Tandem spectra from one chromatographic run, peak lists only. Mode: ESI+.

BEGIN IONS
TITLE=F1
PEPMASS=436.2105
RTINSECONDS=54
105.070 34
106.073 5
122.072 17
122.096 100
123.098 14
204.032 5
283.038 5
303.022 6
303.113 5
337.206 4
END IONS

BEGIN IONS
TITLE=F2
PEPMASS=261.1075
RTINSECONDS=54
132.093 16
178.125 9
181.040 7
189.102 10
197.127 22
224.126 8
243.135 46
244.137 16
245.073 7
261.106 100
END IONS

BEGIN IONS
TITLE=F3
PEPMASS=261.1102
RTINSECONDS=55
102.091 12
105.072 12
112.037 12
171.091 10
171.115 11
173.088 10
197.125 14
227.130 17
243.131 100
244.123 27
END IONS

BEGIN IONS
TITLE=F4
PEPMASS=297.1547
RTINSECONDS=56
110.070 100
112.088 28
122.094 36
156.076 47
182.055 51
197.080 32
206.054 26
233.192 30
251.129 24
279.154 33
END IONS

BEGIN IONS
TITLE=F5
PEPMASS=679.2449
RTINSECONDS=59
337.103 51
338.107 14
365.058 8
365.132 100
366.130 16
END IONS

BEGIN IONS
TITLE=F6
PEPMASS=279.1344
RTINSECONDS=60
97.095 22
128.978 21
135.081 15
136.073 35
146.079 15
146.117 18
177.053 14
215.169 16
217.090 14
279.130 100
END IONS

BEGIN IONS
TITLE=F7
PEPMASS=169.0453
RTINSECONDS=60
95.084 14
125.097 3
137.020 8
141.091 20
151.009 9
169.049 100
END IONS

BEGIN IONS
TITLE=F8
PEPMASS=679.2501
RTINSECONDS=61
337.104 52
338.108 19
365.023 5
365.134 100
366.140 40
367.112 5
367.140 5
END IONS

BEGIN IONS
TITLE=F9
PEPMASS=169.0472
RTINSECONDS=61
97.984 14
109.095 18
111.041 18
161.035 14
169.043 100
END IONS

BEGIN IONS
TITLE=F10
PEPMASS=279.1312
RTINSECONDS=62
116.054 15
116.074 28
120.083 26
132.065 30
170.106 15
242.148 14
246.070 15
260.135 18
263.116 23
279.130 100
END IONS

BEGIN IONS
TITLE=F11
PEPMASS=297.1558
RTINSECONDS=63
98.980 11
110.072 26
139.109 9
156.073 33
178.072 16
182.054 10
183.132 12
224.068 18
257.245 9
297.155 100
END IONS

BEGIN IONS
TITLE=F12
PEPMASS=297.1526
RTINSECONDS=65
110.059 9
110.074 18
156.075 19
195.094 6
197.087 6
219.025 5
224.051 9
250.155 7
251.153 13
297.153 100
END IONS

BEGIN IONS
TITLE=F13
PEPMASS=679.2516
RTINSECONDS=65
337.102 36
338.108 5
365.136 100
366.138 22
END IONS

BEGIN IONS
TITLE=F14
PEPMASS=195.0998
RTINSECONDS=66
117.090 13
141.976 15
164.132 13
165.062 12
172.084 4
195.098 100
END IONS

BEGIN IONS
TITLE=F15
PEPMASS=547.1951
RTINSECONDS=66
231.171 10
233.078 18
234.082 5
337.104 100
338.096 16
339.104 6
END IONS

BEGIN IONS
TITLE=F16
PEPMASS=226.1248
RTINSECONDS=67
105.037 33
110.054 20
149.049 18
163.130 100
164.136 18
167.073 23
191.184 36
209.144 36
211.099 40
226.124 31
END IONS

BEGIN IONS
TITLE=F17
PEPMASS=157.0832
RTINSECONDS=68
97.100 9
99.042 28
100.028 8
112.064 12
125.005 11
139.115 10
157.083 100
END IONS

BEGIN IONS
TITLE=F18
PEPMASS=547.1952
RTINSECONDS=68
188.070 7
205.079 5
205.098 7
233.080 14
337.101 100
338.105 25
339.107 4
365.137 5
END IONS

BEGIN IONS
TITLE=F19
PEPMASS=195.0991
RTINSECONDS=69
123.057 49
136.073 41
163.128 100
164.105 51
171.033 35
176.100 73
179.087 29
END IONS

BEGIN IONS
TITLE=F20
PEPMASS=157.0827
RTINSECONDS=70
97.062 10
141.092 8
157.085 100
END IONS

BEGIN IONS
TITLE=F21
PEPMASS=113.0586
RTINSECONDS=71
95.054 11
113.058 100
END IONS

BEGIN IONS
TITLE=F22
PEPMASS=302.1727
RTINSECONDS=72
83.087 12
112.053 13
116.075 17
132.066 100
143.069 13
143.119 21
156.072 12
171.111 15
300.104 13
302.172 24
END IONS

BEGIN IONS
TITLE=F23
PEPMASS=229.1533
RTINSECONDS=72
86.093 16
103.076 19
116.076 19
149.058 53
164.142 15
167.068 15
184.043 20
188.075 24
200.097 14
229.157 100
END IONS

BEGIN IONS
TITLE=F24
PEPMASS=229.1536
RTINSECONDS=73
86.100 14
105.039 7
116.066 19
132.097 8
149.058 10
157.089 7
169.046 7
185.173 7
187.097 8
229.150 100
END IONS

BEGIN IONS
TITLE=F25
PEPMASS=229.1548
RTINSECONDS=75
86.082 17
97.957 18
116.063 42
123.046 17
130.085 19
149.049 16
167.070 18
185.129 18
211.095 17
229.153 100
END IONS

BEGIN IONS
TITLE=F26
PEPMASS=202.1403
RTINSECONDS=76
103.052 22
103.074 24
129.061 21
149.113 22
158.114 17
161.051 21
183.045 24
184.099 36
202.136 100
END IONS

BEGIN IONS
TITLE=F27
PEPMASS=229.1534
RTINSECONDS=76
86.099 21
105.035 11
116.066 77
149.058 27
164.148 10
165.094 11
168.071 11
185.156 12
201.996 12
229.156 100
END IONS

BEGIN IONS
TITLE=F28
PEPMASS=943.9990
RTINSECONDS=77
227.094 8
339.883 11
341.188 9
371.087 13
556.877 8
571.960 12
727.906 8
763.109 7
766.762 8
943.999 100
END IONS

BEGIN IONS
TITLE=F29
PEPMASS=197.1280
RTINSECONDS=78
123.070 10
164.111 20
169.055 7
169.132 12
179.091 14
179.117 42
180.104 12
181.089 7
197.125 100
END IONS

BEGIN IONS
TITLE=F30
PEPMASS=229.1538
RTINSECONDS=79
86.086 10
86.100 9
105.034 15
115.944 6
116.073 21
118.068 6
149.063 11
167.075 10
185.174 6
229.152 100
END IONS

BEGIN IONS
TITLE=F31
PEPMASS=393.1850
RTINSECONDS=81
86.105 9
165.088 8
183.102 8
205.085 8
231.172 16
233.074 100
234.082 13
235.081 17
256.994 11
371.156 8
END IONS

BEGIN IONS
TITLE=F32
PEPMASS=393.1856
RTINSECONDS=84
76.041 8
131.070 6
149.022 8
183.094 10
215.095 7
231.165 6
233.075 100
234.073 15
372.144 6
391.196 6
END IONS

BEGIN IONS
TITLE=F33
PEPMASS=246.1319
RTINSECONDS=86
110.099 57
158.070 57
166.965 57
182.119 75
186.148 57
191.071 57
200.123 100
210.090 73
217.078 59
229.078 62
END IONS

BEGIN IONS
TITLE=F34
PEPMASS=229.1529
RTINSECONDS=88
116.067 100
140.111 9
149.063 11
150.036 14
170.121 17
177.040 20
187.905 13
205.060 31
211.084 11
212.166 20
END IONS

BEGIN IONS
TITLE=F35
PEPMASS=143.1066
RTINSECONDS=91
97.092 33
115.076 24
125.095 100
131.978 17
END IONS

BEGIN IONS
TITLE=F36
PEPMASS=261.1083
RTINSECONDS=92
86.099 9
109.069 11
159.100 12
187.120 10
199.102 9
200.131 11
206.119 9
215.103 18
222.097 9
261.105 100
END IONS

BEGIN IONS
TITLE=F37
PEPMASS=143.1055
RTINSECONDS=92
97.041 12
105.072 21
107.088 12
108.079 8
125.091 24
125.987 15
143.104 100
END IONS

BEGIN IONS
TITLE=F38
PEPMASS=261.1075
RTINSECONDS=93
102.089 4
116.065 4
141.089 5
161.068 3
187.129 4
197.122 5
200.114 3
225.116 7
243.078 3
261.109 100
END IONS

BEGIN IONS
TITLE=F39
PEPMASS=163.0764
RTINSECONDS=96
101.127 37
105.015 35
105.032 90
127.118 100
END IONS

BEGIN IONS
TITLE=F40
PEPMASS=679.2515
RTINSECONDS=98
337.103 67
338.094 15
365.034 5
365.133 100
366.136 20
END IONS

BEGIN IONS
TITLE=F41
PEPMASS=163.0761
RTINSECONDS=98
127.131 18
144.140 16
163.078 100
END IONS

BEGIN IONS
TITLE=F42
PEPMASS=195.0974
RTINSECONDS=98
105.070 86
134.106 100
153.030 90
157.021 90
159.096 59
167.075 78
176.082 84
176.109 83
179.032 60
179.098 83
END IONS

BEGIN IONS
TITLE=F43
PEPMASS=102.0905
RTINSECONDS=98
79.002 20
102.092 100
END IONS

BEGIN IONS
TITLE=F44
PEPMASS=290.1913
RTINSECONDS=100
100.076 13
132.103 32
171.075 10
171.098 10
228.154 15
239.118 12
261.063 11
270.181 14
288.195 22
290.190 100
END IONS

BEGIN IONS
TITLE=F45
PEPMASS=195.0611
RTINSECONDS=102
162.136 16
165.015 18
167.052 16
176.112 14
176.969 17
185.048 18
189.074 9
195.060 100
END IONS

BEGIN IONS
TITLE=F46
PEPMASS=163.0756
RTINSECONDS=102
100.115 32
105.012 6
105.025 10
119.054 13
126.117 9
139.035 11
163.078 100
END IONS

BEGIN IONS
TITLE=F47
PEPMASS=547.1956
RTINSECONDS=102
231.170 8
233.071 14
337.040 11
337.105 100
338.098 29
339.099 4
END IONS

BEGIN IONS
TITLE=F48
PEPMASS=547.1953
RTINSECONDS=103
230.144 4
231.171 4
233.075 13
337.040 7
337.106 100
338.058 4
338.106 28
END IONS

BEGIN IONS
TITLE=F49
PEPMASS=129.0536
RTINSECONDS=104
111.052 14
111.074 15
129.052 100
END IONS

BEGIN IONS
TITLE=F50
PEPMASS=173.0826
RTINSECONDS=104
109.106 93
128.055 57
137.100 65
145.086 60
154.083 67
155.104 73
156.048 97
156.109 65
156.145 65
173.082 100
END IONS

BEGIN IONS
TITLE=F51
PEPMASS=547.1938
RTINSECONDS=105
229.133 5
233.069 13
234.066 5
265.058 4
281.185 5
337.103 100
338.107 18
339.114 5
END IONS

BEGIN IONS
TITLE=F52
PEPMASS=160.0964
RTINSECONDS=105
86.058 15
98.103 5
123.082 16
130.089 9
137.105 6
141.084 14
142.080 19
142.103 4
160.099 100
END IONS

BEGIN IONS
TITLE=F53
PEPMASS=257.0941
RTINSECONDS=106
93.073 28
105.074 16
159.121 20
163.069 17
197.013 18
222.148 20
235.074 18
239.122 35
239.146 100
240.182 18
END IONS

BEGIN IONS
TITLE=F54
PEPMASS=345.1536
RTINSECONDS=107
105.034 7
110.072 20
156.075 29
163.074 57
164.065 7
165.078 8
190.088 16
308.119 6
328.102 6
345.158 100
END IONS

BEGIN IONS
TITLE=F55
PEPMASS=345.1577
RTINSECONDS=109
105.034 20
110.067 9
146.033 9
156.076 27
163.074 100
164.078 20
181.011 7
183.098 12
185.065 7
345.156 42
END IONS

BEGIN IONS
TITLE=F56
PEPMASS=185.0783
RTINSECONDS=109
93.067 14
123.084 9
159.969 9
166.020 12
166.048 51
166.109 8
167.040 8
167.072 13
167.099 10
185.080 100
END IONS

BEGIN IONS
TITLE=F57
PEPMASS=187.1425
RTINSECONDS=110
96.085 4
128.110 7
144.141 4
146.962 4
150.075 4
167.114 6
168.105 5
170.102 4
170.119 11
187.144 100
END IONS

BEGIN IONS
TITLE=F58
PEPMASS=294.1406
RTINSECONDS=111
84.950 60
105.070 59
119.085 70
120.083 62
126.082 59
182.067 58
247.055 68
250.163 100
281.158 63
294.137 72
END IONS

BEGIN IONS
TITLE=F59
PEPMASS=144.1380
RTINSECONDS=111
100.110 9
109.063 4
125.108 4
126.131 21
127.070 5
129.035 14
144.136 100
END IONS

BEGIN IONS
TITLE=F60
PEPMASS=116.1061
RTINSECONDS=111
97.065 8
116.106 100
END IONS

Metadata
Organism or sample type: Homo sapiens
Instrument: maXis
Preparation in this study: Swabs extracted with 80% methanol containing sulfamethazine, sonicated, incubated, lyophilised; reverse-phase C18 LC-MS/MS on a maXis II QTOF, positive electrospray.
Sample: treatment: decomposition of donor body outdoors; material: skin swab; extract: 80% methanol; clinical group: deceased; method: reverse phase C18, positive ESI, maXis II
Study: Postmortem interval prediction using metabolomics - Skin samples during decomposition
